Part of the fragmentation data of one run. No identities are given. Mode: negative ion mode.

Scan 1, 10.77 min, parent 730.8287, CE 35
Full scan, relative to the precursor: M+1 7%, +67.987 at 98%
# TALL, > 40 %
594.750 / 662.672
# MEDIUM, 10–40 %
526.720
# SHORT, ≤ 10 %
390.871 / 458.824

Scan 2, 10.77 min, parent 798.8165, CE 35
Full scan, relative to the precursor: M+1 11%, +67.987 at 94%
# TALL, > 40 %
662.660 / 730.739
# MEDIUM, 10–40 %
526.723
# SHORT, ≤ 10 %
594.690 / 732.484

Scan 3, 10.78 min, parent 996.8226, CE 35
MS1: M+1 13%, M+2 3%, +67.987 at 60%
# TALL, > 40 %
434.391 / 792.831 / 797.374 / 860.331 / 860.982 / 950.439
# MEDIUM, 10–40 %
724.595 / 928.748 / 956.110 / 978.354

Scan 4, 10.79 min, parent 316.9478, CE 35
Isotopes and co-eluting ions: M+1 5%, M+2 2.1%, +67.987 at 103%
# TALL, > 40 %
248.955
# MEDIUM, 10–40 %
180.973
# SHORT, ≤ 10 %
112.952

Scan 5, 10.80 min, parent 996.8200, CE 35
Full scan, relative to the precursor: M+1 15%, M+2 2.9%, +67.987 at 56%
# TALL, > 40 %
589.211 / 655.821 / 860.469 / 976.024 / 978.364
# MEDIUM, 10–40 %
588.469 / 775.213 / 792.365 / 835.525 / 928.432 / 950.195
# SHORT, ≤ 10 %
779.719

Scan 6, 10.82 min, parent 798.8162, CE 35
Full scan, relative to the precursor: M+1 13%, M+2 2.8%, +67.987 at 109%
# TALL, > 40 %
730.802
# MEDIUM, 10–40 %
594.740 / 662.886
# SHORT, ≤ 10 %
390.785 / 526.754

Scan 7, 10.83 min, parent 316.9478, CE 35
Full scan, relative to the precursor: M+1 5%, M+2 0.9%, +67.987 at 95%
# TALL, > 40 %
248.856
# MEDIUM, 10–40 %
180.908
# SHORT, ≤ 10 %
112.968

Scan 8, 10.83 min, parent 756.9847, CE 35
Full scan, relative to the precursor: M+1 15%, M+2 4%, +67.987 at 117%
# TALL, > 40 %
620.897 / 688.820
# MEDIUM, 10–40 %
484.801 / 520.705 / 552.826
# SHORT, ≤ 10 %
249.155 / 384.825 / 452.843 / 588.209 / 616.615 / 620.264 / 684.820 / 688.208 / 710.846

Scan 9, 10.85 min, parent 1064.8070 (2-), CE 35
# TALL, > 40 %
1979.132
# SHORT, ≤ 10 %
1936.688 / 1974.866 / 1986.604 / 1994.284

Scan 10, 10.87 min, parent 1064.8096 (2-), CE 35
# TALL, > 40 %
928.757 / 1916.781
# MEDIUM, 10–40 %
707.657 / 860.013 / 996.995 / 1771.141 / 1957.922 / 1995.277
# SHORT, ≤ 10 %
1946.965 / 1969.282 / 1972.264

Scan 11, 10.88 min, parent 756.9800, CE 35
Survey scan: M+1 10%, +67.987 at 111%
# TALL, > 40 %
620.796 / 688.737 / 710.874
# MEDIUM, 10–40 %
484.851 / 552.950
# SHORT, ≤ 10 %
248.817 / 316.909 / 348.961 / 384.896 / 416.903 / 452.670 / 520.743 / 590.938 / 642.900

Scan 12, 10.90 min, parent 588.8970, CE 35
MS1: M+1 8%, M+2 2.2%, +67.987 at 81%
# TALL, > 40 %
452.713 / 520.667
# MEDIUM, 10–40 %
316.931 / 384.870
# SHORT, ≤ 10 %
248.912

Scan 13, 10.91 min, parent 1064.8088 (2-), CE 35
# TALL, > 40 %
1972.381
# SHORT, ≤ 10 %
656.934 / 818.106 / 859.042 / 928.150 / 1044.093 / 1819.689 / 1832.033 / 1888.104 / 1929.100 / 1957.168 / 1963.798 / 1994.492

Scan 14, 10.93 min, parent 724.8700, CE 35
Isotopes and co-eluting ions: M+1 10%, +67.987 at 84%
# TALL, > 40 %
588.730
# MEDIUM, 10–40 %
452.841 / 520.709 / 656.611
# SHORT, ≤ 10 %
249.021 / 316.936 / 384.877

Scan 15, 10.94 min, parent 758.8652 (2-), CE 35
# TALL, > 40 %
622.790 / 690.734
# MEDIUM, 10–40 %
621.804 / 689.987 / 711.989 / 712.831
# SHORT, ≤ 10 %
486.139 / 486.865 / 553.922 / 554.807 / 688.912 / 711.015 / 860.818 / 1200.333

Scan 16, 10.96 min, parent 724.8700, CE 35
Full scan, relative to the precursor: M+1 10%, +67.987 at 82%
# TALL, > 40 %
588.661
# MEDIUM, 10–40 %
452.750 / 520.777 / 656.703
# SHORT, ≤ 10 %
249.002 / 316.897 / 384.867

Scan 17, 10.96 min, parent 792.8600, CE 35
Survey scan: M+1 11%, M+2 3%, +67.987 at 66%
# TALL, > 40 %
520.760 / 656.558
# MEDIUM, 10–40 %
384.680 / 588.608 / 724.749
# SHORT, ≤ 10 %
316.984 / 452.730 / 682.476 / 724.003

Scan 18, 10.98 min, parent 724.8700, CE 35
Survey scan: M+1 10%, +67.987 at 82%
# TALL, > 40 %
588.717
# MEDIUM, 10–40 %
452.735 / 520.712 / 656.593
# SHORT, ≤ 10 %
249.119 / 316.911 / 384.848

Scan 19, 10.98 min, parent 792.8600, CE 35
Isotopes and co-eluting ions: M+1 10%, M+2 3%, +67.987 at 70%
# TALL, > 40 %
656.673 / 724.796
# MEDIUM, 10–40 %
452.694 / 520.831 / 588.674
# SHORT, ≤ 10 %
249.075 / 317.050 / 384.931 / 670.958

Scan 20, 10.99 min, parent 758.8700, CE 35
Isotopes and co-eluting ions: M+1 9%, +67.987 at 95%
# TALL, > 40 %
622.056 / 622.875 / 690.263 / 690.907
# MEDIUM, 10–40 %
554.455 / 711.884 / 712.865
# SHORT, ≤ 10 %
486.040 / 486.924 / 555.092 / 620.904 / 643.956 / 688.965 / 711.119

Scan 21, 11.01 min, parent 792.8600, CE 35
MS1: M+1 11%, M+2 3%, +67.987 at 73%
# TALL, > 40 %
520.718 / 588.759 / 656.630
# MEDIUM, 10–40 %
384.713 / 452.554 / 724.806
# SHORT, ≤ 10 %
249.010 / 317.005 / 708.979 / 724.086 / 746.949

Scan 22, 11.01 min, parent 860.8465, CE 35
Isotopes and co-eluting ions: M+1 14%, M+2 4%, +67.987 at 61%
# TALL, > 40 %
588.804 / 656.555 / 724.622
# MEDIUM, 10–40 %
452.750 / 520.811 / 723.992 / 792.689
# SHORT, ≤ 10 %
248.828 / 316.987 / 384.718 / 588.202 / 739.451 / 836.971

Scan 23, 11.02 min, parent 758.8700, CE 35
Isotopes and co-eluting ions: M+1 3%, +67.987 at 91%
# TALL, > 40 %
690.705
# MEDIUM, 10–40 %
622.940 / 712.896
# SHORT, ≤ 10 %
486.767 / 554.960 / 622.298 / 637.857 / 712.004 / 735.569

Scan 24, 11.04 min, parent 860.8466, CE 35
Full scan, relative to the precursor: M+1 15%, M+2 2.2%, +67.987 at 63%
# TALL, > 40 %
792.850
# MEDIUM, 10–40 %
588.595 / 724.718 / 791.918 / 814.782
# SHORT, ≤ 10 %
656.618 / 680.636 / 738.484 / 762.705 / 802.518 / 813.823 / 824.895 / 837.462

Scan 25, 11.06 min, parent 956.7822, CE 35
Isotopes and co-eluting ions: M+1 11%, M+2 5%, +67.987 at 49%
# TALL, > 40 %
888.781 / 910.484 / 922.298 / 933.453
# MEDIUM, 10–40 %
356.983 / 753.033 / 787.976 / 820.554 / 854.794 / 938.791
# SHORT, ≤ 10 %
876.202 / 907.664 / 936.645

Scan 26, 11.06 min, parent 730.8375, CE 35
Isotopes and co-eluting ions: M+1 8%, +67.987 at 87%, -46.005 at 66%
# TALL, > 40 %
661.859 / 683.956
# MEDIUM, 10–40 %
593.936 / 707.768 / 712.800
# SHORT, ≤ 10 %
510.077 / 548.055 / 615.803 / 647.216 / 662.859 / 684.991

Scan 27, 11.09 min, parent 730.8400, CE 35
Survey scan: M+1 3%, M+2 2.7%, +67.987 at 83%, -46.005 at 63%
# TALL, > 40 %
683.940 / 712.695
# MEDIUM, 10–40 %
594.001 / 661.907 / 662.895 / 707.723
# SHORT, ≤ 10 %
617.078 / 640.956 / 672.799 / 680.998 / 684.845 / 696.714 / 706.773 / 721.830

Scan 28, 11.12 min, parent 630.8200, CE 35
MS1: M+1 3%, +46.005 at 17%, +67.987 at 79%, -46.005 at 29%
# TALL, > 40 %
562.317 / 563.050 / 612.847
# MEDIUM, 10–40 %
469.172 / 560.728 / 611.167
# SHORT, ≤ 10 %
494.166 / 511.104 / 520.987 / 527.116 / 561.359 / 584.280 / 609.823 / 627.127

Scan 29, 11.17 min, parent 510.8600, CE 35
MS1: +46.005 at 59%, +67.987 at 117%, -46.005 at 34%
# TALL, > 40 %
464.864
# MEDIUM, 10–40 %
443.057
# SHORT, ≤ 10 %
374.743 / 440.970 / 442.072 / 491.823 / 493.029 / 494.235

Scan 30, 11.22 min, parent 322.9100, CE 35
# TALL, > 40 %
254.908

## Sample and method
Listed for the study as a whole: food metagenome, blank sample
Mass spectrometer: LTQ-FT (Thermo Fisher Scientific)
Run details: organism: food metagenome; food: Cheeses (processed)
Data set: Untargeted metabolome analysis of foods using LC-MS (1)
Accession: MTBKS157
